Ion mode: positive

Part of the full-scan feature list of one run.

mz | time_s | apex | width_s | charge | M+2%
871.215 | 385 | 9.1e0 | 3 | - | -
145.921 | 385 | 7.2e0 | 5 | - | -
112.018 | 386 | 5.3e1 | 13 | - | -
113.965 | 386 | 4.4e1 | 10 | - | -
128.953 | 386 | 3.5e1 | 4 | - | -
139.021 | 387 | 1.0e1 | 9 | - | -
111.520 | 387 | 1.2e1 | 5 | - | -
241.888 | 388 | 1.6e1 | 4 | - | -
100.504 | 388 | 1.2e1 | 5 | - | -
117.961 | 389 | 8.1e0 | 4 | - | -
173.007 | 389 | 6.5e0 | 4 | - | -
145.931 | 390 | 1.0e1 | 5 | - | -
186.956 | 391 | 8.8e1 | 4 | - | -
184.989 | 391 | 2.6e1 | 9 | - | -
112.517 | 391 | 9.1e0 | 6 | - | -
193.940 | 391 | 6.1e0 | 3 | - | -
141.962 | 391 | 5.3e1 | 5 | - | -
169.988 | 391 | 1.4e1 | 3 | - | -
102.027 | 391 | 1.1e1 | 4 | - | -
110.523 | 391 | 6.1e0 | 3 | - | -
110.020 | 392 | 4.4e1 | 25 | - | -
149.031 | 393 | 6.1e0 | 4 | - | -
159.973 | 393 | 2.1e1 | 5 | - | -
301.144 | 394 | 5.1e0 | 6 | - | -
112.013 | 394 | 4.3e1 | 5 | - | -
141.951 | 395 | 3.6e1 | 2 | - | -
156.965 | 396 | 2.1e1 | 9 | - | -
258.898 | 396 | 1.6e1 | 7 | - | -
111.522 | 396 | 1.5e1 | 10 | - | -
169.979 | 397 | 2.0e1 | 6 | - | -
102.095 | 397 | 9.1e0 | 5 | - | -
141.962 | 397 | 6.1e1 | 6 | - | -
128.956 | 397 | 4.2e1 | 8 | - | -
145.954 | 397 | 1.1e1 | 3 | - | -
125.959 | 399 | 5.1e0 | 4 | - | -
182.976 | 399 | 1.9e1 | 5 | - | -
114.980 | 399 | 1.1e1 | 3 | - | -
112.020 | 400 | 5.6e1 | 3 | - | -
113.966 | 400 | 4.5e1 | 4 | - | -
158.001 | 401 | 3.2e1 | 6 | - | -
153.945 | 401 | 4.4e0 | 4 | - | -
156.961 | 402 | 1.7e1 | 5 | - | -
141.957 | 403 | 5.6e1 | 3 | - | -
130.004 | 403 | 1.3e1 | 4 | - | -
112.511 | 404 | 7.0e0 | 5 | - | -
186.957 | 404 | 7.6e1 | 3 | - | -
182.983 | 405 | 2.5e1 | 5 | - | -
130.010 | 405 | 1.7e1 | 6 | - | -
110.021 | 405 | 4.0e1 | 7 | - | -
113.020 | 405 | 1.0e1 | 4 | - | -
102.024 | 406 | 2.0e1 | 6 | - | -
100.512 | 407 | 1.6e1 | 4 | - | -
113.968 | 407 | 4.3e1 | 8 | - | -
111.983 | 407 | 1.0e1 | 3 | - | -
110.520 | 407 | 5.1e0 | 5 | - | -
184.979 | 408 | 2.4e1 | 5 | - | -
392.290 | 409 | 3.0e0 | 5 | - | -
102.018 | 410 | 2.5e1 | 8 | - | -
141.960 | 411 | 4.8e1 | 3 | - | -
142.956 | 411 | 5.1e0 | 8 | - | -
128.950 | 412 | 4.3e1 | 4 | - | -
130.007 | 413 | 1.4e1 | 4 | - | -
223.983 | 413 | 9.1e0 | 4 | - | -
110.022 | 413 | 4.5e1 | 14 | - | -
184.989 | 413 | 3.1e1 | 5 | - | -
112.019 | 414 | 5.2e1 | 11 | - | -
100.512 | 414 | 1.7e1 | 10 | - | -
149.960 | 415 | 1.5e1 | 7 | - | -
151.951 | 415 | 6.3e0 | 7 | - | -
112.951 | 415 | 6.1e0 | 4 | - | -
759.320 | 415 | 3.0e0 | 4 | - | -
115.966 | 416 | 8.1e0 | 5 | - | -
415.156 | 417 | 2.4e1 | 4 | - | -
128.957 | 418 | 4.5e1 | 3 | - | -
111.522 | 418 | 2.8e1 | 16 | - | -
262.892 | 418 | 4.1e0 | 5 | - | -
313.886 | 419 | 5.1e0 | 4 | - | -
600.315 | 420 | 2.0e1 | 6 | - | -
125.991 | 420 | 6.1e0 | 5 | - | -
110.522 | 421 | 6.1e0 | 5 | - | -
599.322 | 421 | 5.9e1 | 4 | - | -
111.983 | 422 | 2.0e1 | 5 | - | -
100.010 | 424 | 3.0e0 | 4 | - | -
236.935 | 424 | 1.5e1 | 7 | - | -
145.935 | 424 | 1.5e1 | 4 | - | -
142.980 | 425 | 6.1e0 | 4 | - | -
110.014 | 426 | 2.6e1 | 3 | - | -
156.970 | 427 | 2.6e1 | 10 | - | -
147.961 | 427 | 1.0e1 | 6 | - | -
112.017 | 428 | 6.1e1 | 6 | - | -
158.002 | 428 | 2.3e1 | 8 | - | -
113.019 | 428 | 1.4e1 | 3 | - | -
131.971 | 428 | 7.0e0 | 4 | - | -
141.963 | 429 | 6.2e1 | 13 | - | -
171.997 | 429 | 3.2e1 | 5 | - | -
114.968 | 429 | 1.3e1 | 7 | - | -
130.013 | 430 | 1.7e1 | 8 | - | -
115.961 | 431 | 1.3e1 | 8 | - | -
140.994 | 431 | 1.2e1 | 3 | - | -
111.978 | 431 | 1.0e1 | 4 | - | -
